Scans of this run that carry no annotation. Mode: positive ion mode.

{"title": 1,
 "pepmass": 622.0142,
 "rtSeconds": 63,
 "peaks": [[559.0150, 0.09], [558.0227, 0.34], [541.0158, 0.10], [540.0063, 1.00], [477.9905, 0.49], [475.9893, 0.33], [455.9893, 0.27], [415.9693, 0.18], [413.9815, 0.21], [393.9748, 0.30], [373.9703, 0.16], [351.9685, 0.18], [331.9623, 0.28], [311.9544, 0.11], [309.9614, 0.11], [290.9409, 0.15], [289.9529, 0.21], [274.9414, 0.11], [269.9431, 0.12], [245.9530, 0.12], [126.0089, 0.14]]}

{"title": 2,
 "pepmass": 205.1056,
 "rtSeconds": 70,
 "peaks": [[188.0833, 0.05], [170.0746, 0.19], [159.1098, 0.09], [155.0743, 0.05], [147.0793, 0.07], [146.0769, 0.56], [145.0991, 0.04], [144.0964, 0.34], [143.0900, 0.60], [142.0821, 0.28], [141.0727, 0.03], [132.0990, 0.24], [130.0823, 0.19], [119.0880, 0.10], [118.0846, 1.00], [117.0786, 0.34], [116.0774, 0.10], [115.0745, 0.42], [103.0764, 0.05], [91.0740, 0.17]]}

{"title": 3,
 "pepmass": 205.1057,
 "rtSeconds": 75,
 "peaks": [[188.0837, 0.14], [170.0751, 0.31], [159.1081, 0.12], [155.0777, 0.10], [147.0801, 0.09], [146.0770, 0.76], [144.0964, 0.42], [143.0894, 0.68], [142.0824, 0.53], [132.0988, 0.23], [131.0885, 0.05], [130.0833, 0.26], [127.0729, 0.06], [119.0860, 0.07], [118.0846, 1.00], [117.0793, 0.32], [116.0773, 0.12], [115.0748, 0.56], [91.0745, 0.16]]}

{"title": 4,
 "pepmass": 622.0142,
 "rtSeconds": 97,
 "peaks": [[558.0203, 0.43], [541.0151, 0.11], [540.0067, 1.00], [477.9913, 0.53], [475.9938, 0.32], [455.9913, 0.24], [415.9816, 0.21], [413.9819, 0.33], [395.9733, 0.09], [393.9744, 0.34], [373.9801, 0.10], [353.9612, 0.10], [351.9696, 0.14], [333.9631, 0.11], [331.9622, 0.18], [291.9494, 0.16], [290.9349, 0.10], [289.9567, 0.20], [287.9551, 0.09], [269.9423, 0.19], [126.0099, 0.12]]}

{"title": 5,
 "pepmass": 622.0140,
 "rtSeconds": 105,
 "peaks": [[558.0182, 0.32], [541.0071, 0.15], [540.0070, 1.00], [477.9910, 0.43], [475.9940, 0.17], [457.9882, 0.11], [455.9916, 0.22], [415.9764, 0.23], [413.9800, 0.24], [393.9740, 0.22], [353.9633, 0.10], [351.9730, 0.10], [349.9750, 0.10], [331.9597, 0.19], [311.9583, 0.08], [309.9561, 0.10], [289.9508, 0.17], [287.9516, 0.10], [269.9448, 0.08]]}

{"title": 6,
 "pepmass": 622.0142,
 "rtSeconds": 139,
 "peaks": [[558.0182, 0.36], [540.0097, 1.00], [477.9915, 0.44], [475.9954, 0.37], [457.9797, 0.10], [455.9897, 0.25], [415.9797, 0.14], [413.9776, 0.17], [393.9746, 0.39], [352.9500, 0.10], [351.9658, 0.21], [331.9645, 0.15], [290.9387, 0.10], [287.1539, 0.13], [286.1482, 0.15], [269.9477, 0.19], [268.1433, 0.10], [245.9489, 0.20], [242.1261, 0.12], [189.1031, 0.12], [187.1227, 0.11], [120.0999, 0.10]]}

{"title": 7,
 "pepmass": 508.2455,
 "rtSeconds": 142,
 "peaks": [[268.1492, 0.04], [263.1485, 0.05], [214.1367, 0.08], [213.1349, 1.00], [199.1571, 0.24], [197.1402, 0.04], [177.1164, 0.04], [171.1634, 0.16], [171.0946, 0.08], [155.0960, 0.08], [127.1063, 0.05], [120.1002, 0.12], [116.0915, 0.06]]}

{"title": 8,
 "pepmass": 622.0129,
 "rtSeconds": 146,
 "peaks": [[558.0203, 0.28], [541.0065, 0.11], [540.0101, 1.00], [477.9912, 0.43], [475.9977, 0.25], [455.9927, 0.20], [415.9803, 0.13], [413.9807, 0.27], [393.9738, 0.35], [373.9767, 0.15], [351.9713, 0.17], [341.1856, 0.13], [331.9618, 0.18], [291.9482, 0.14], [290.9368, 0.08], [289.9609, 0.13], [269.9544, 0.10], [244.1352, 0.12], [189.0993, 0.14], [171.0945, 0.18], [155.0986, 0.12], [127.1071, 0.10]]}

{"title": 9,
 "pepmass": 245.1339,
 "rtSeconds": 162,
 "peaks": [[217.1471, 0.09], [172.1267, 0.21], [155.0934, 0.09], [154.0901, 1.00], [153.0827, 0.22], [148.0954, 0.06], [137.0887, 0.07], [125.0885, 0.08], [121.1047, 0.09], [120.1012, 0.54], [103.0746, 0.17], [98.0800, 0.19]]}

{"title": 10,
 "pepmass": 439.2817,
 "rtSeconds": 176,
 "peaks": [[327.2161, 0.15], [326.2149, 0.73], [230.1709, 0.13], [229.1670, 1.00], [211.1574, 0.20], [183.1639, 0.21], [120.0980, 0.04], [98.0809, 0.05]]}

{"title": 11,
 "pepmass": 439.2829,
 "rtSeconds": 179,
 "peaks": [[327.2204, 0.11], [326.2149, 0.63], [230.1709, 0.12], [229.1665, 1.00], [211.1569, 0.25], [195.1276, 0.02], [184.1631, 0.03], [183.1632, 0.22], [126.0743, 0.03], [120.0971, 0.02]]}

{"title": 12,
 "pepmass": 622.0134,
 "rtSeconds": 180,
 "peaks": [[558.0172, 0.32], [541.0058, 0.16], [540.0065, 1.00], [477.9943, 0.42], [476.0002, 0.30], [455.9908, 0.23], [415.9763, 0.16], [413.9785, 0.20], [393.9728, 0.27], [349.9710, 0.10], [331.9605, 0.19], [311.9604, 0.09], [289.9520, 0.22], [287.9553, 0.12], [274.9384, 0.12], [269.9488, 0.09], [267.9474, 0.09], [244.1393, 0.11], [189.1084, 0.08], [171.0934, 0.30], [120.0981, 0.15], [115.1073, 0.09]]}

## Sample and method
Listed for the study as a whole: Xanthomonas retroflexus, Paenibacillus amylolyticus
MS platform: microTOF LC
Study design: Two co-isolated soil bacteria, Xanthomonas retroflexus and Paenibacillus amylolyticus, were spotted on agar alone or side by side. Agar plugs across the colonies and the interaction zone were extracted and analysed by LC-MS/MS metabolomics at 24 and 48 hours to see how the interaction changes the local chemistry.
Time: 24 h
Medium: 50% tryptic soy agar
Extract: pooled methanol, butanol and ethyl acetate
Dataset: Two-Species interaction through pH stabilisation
